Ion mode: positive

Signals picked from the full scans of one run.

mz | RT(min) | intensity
227.155 | 3.16 | 4.9e3
173.081 | 3.16 | 4.0e3
520.770 | 3.16 | 3.7e3
184.002 | 3.16 | 1.7e4
220.096 | 3.16 | 1.3e4
272.936 | 3.16 | 7.3e3
100.112 | 3.16 | 5.8e3
185.022 | 3.16 | 4.4e3
521.021 | 3.16 | 3.9e3
399.349 | 3.17 | 7.6e3
426.369 | 3.17 | 4.2e3
241.105 | 3.18 | 1.9e4
238.105 | 3.19 | 9.1e3
521.803 | 3.19 | 4.9e3
120.080 | 3.19 | 1.4e4
192.101 | 3.19 | 1.2e4
147.536 | 3.19 | 8.6e3
138.531 | 3.19 | 6.3e3
317.079 | 3.19 | 5.9e3
260.090 | 3.19 | 5.7e3
304.212 | 3.19 | 4.2e3
335.090 | 3.19 | 3.7e3
307.145 | 3.20 | 4.4e3
284.064 | 3.20 | 4.2e3
533.835 | 3.20 | 3.5e3
687.380 | 3.20 | 3.4e3
188.070 | 3.21 | 6.2e3
271.114 | 3.22 | 4.9e3
218.974 | 3.24 | 4.4e3
479.591 | 3.24 | 3.5e3
278.027 | 3.24 | 3.3e3
218.151 | 3.25 | 6.4e3
126.990 | 3.25 | 5.2e3
580.312 | 3.25 | 7.8e3
259.203 | 3.26 | 2.4e4
272.933 | 3.26 | 8.4e3
203.063 | 3.26 | 1.3e4
212.128 | 3.26 | 4.7e3
229.142 | 3.26 | 3.4e3
279.092 | 3.27 | 8.5e3
257.975 | 3.27 | 5.2e3
501.524 | 3.27 | 3.2e3
553.780 | 3.28 | 7.8e3
666.627 | 3.28 | 3.8e3
256.168 | 3.28 | 1.2e4
553.527 | 3.28 | 7.2e3
737.706 | 3.28 | 4.8e3
279.219 | 3.28 | 4.2e3
149.045 | 3.28 | 3.8e3
255.945 | 3.29 | 1.2e4
554.038 | 3.29 | 4.8e3
550.632 | 3.30 | 6.2e3
167.549 | 3.30 | 4.9e3
315.073 | 3.30 | 4.1e3
299.109 | 3.30 | 2.0e4
471.944 | 3.30 | 5.8e3
289.153 | 3.31 | 1.1e4
236.999 | 3.31 | 5.2e3
406.653 | 3.31 | 5.2e3
162.055 | 3.31 | 3.7e3
285.131 | 3.32 | 1.4e4
261.104 | 3.32 | 6.0e3
282.907 | 3.32 | 3.2e3
818.949 | 3.32 | 3.4e3
508.303 | 3.32 | 3.3e3
145.014 | 3.33 | 3.6e3
705.230 | 3.34 | 3.4e3
146.060 | 3.34 | 6.5e3
240.150 | 3.35 | 2.3e4
279.096 | 3.35 | 8.7e3
177.951 | 3.35 | 6.2e3
680.885 | 3.35 | 4.1e3
536.281 | 3.36 | 7.4e3
681.137 | 3.36 | 3.1e3
255.945 | 3.36 | 1.3e4
630.586 | 3.36 | 5.0e3
769.154 | 3.36 | 4.4e3
630.338 | 3.36 | 3.3e3
942.392 | 3.37 | 7.4e3
594.546 | 3.37 | 6.8e3
594.299 | 3.37 | 5.3e3
641.583 | 3.37 | 4.2e3
257.135 | 3.37 | 4.1e3
639.352 | 3.38 | 4.0e3
694.409 | 3.38 | 3.2e3
258.133 | 3.38 | 1.7e4
709.156 | 3.38 | 1.5e4
589.522 | 3.38 | 1.4e4
708.902 | 3.38 | 9.6e3
968.544 | 3.38 | 9.0e3
736.908 | 3.38 | 8.2e3
745.885 | 3.38 | 5.3e3
575.114 | 3.38 | 4.8e3
575.317 | 3.38 | 4.2e3
589.931 | 3.38 | 3.7e3
736.400 | 3.39 | 2.0e4
736.653 | 3.39 | 1.7e4
589.322 | 3.39 | 1.6e4
589.531 | 3.39 | 1.5e4
736.148 | 3.39 | 1.1e4
589.123 | 3.39 | 1.1e4
732.405 | 3.39 | 6.6e3
999.068 | 3.39 | 6.2e3
732.660 | 3.39 | 5.7e3
718.642 | 3.39 | 4.5e3
732.161 | 3.39 | 3.9e3
581.734 | 3.39 | 3.3e3
745.636 | 3.39 | 3.3e3
922.622 | 3.39 | 5.2e3
922.503 | 3.39 | 4.8e3
594.927 | 3.39 | 4.4e3
743.398 | 3.39 | 3.9e3
981.199 | 3.39 | 3.8e3
991.187 | 3.39 | 3.2e3
733.665 | 3.40 | 8.8e3
830.558 | 3.40 | 7.2e3
734.415 | 3.40 | 6.0e3
922.727 | 3.40 | 4.5e3
595.126 | 3.40 | 3.9e3
169.042 | 3.40 | 3.2e3
584.353 | 3.41 | 1.2e4
603.531 | 3.41 | 1.1e4
603.729 | 3.41 | 8.1e3
992.561 | 3.41 | 7.8e3
753.911 | 3.41 | 6.3e3
992.894 | 3.41 | 6.0e3
603.931 | 3.41 | 4.5e3
750.167 | 3.41 | 3.8e3
993.229 | 3.41 | 3.5e3
744.426 | 3.41 | 1.9e4
751.671 | 3.42 | 5.1e3
654.341 | 3.42 | 4.1e3
545.287 | 3.42 | 3.5e3
751.424 | 3.42 | 3.5e3
998.567 | 3.42 | 7.2e3
220.026 | 3.42 | 5.4e3
290.945 | 3.42 | 5.3e3
654.142 | 3.42 | 4.6e3
203.063 | 3.43 | 1.5e4
805.385 | 3.43 | 6.9e3
805.184 | 3.43 | 6.0e3
126.994 | 3.43 | 5.0e3
805.585 | 3.43 | 5.0e3
176.554 | 3.43 | 4.4e3
588.006 | 3.43 | 3.4e3
272.933 | 3.44 | 7.6e3
255.010 | 3.44 | 3.2e3
218.151 | 3.45 | 5.7e3
199.187 | 3.45 | 4.8e3
234.044 | 3.46 | 4.4e3
304.964 | 3.46 | 5.9e3
178.034 | 3.47 | 1.0e4
469.604 | 3.47 | 6.7e3
769.437 | 3.47 | 2.2e4
769.691 | 3.47 | 1.9e4
769.191 | 3.47 | 1.2e4
246.113 | 3.47 | 1.0e4
563.122 | 3.47 | 9.5e3
563.323 | 3.47 | 8.8e3
623.344 | 3.47 | 7.6e3
562.916 | 3.47 | 7.1e3
623.541 | 3.47 | 6.8e3
703.646 | 3.47 | 5.9e3
703.897 | 3.47 | 5.6e3
778.681 | 3.47 | 5.0e3
623.141 | 3.47 | 4.9e3
751.678 | 3.47 | 4.7e3
469.271 | 3.47 | 4.6e3
740.173 | 3.47 | 3.9e3
623.744 | 3.47 | 3.9e3
703.389 | 3.47 | 3.4e3
751.429 | 3.47 | 3.2e3
769.443 | 3.48 | 1.8e4
330.064 | 3.48 | 1.8e4
165.536 | 3.48 | 1.6e4
174.541 | 3.48 | 1.1e4
304.249 | 3.48 | 1.1e4
314.098 | 3.48 | 9.8e3
323.137 | 3.48 | 7.8e3
563.318 | 3.48 | 6.8e3
228.100 | 3.48 | 6.6e3
563.526 | 3.48 | 3.9e3
252.032 | 3.48 | 3.5e3
776.437 | 3.48 | 4.2e3
654.859 | 3.49 | 3.4e3
319.164 | 3.49 | 1.2e4
484.299 | 3.49 | 3.6e3
212.128 | 3.50 | 4.4e3
331.208 | 3.50 | 1.1e4
130.065 | 3.50 | 7.2e3
98.984 | 3.51 | 4.4e3
318.875 | 3.52 | 1.2e4
188.918 | 3.52 | 1.1e4
120.080 | 3.52 | 8.9e3
77.038 | 3.52 | 5.9e3
100.110 | 3.52 | 5.2e3
361.863 | 3.52 | 3.3e3
167.013 | 3.52 | 1.7e4
272.936 | 3.52 | 9.0e3
733.787 | 3.52 | 4.8e3
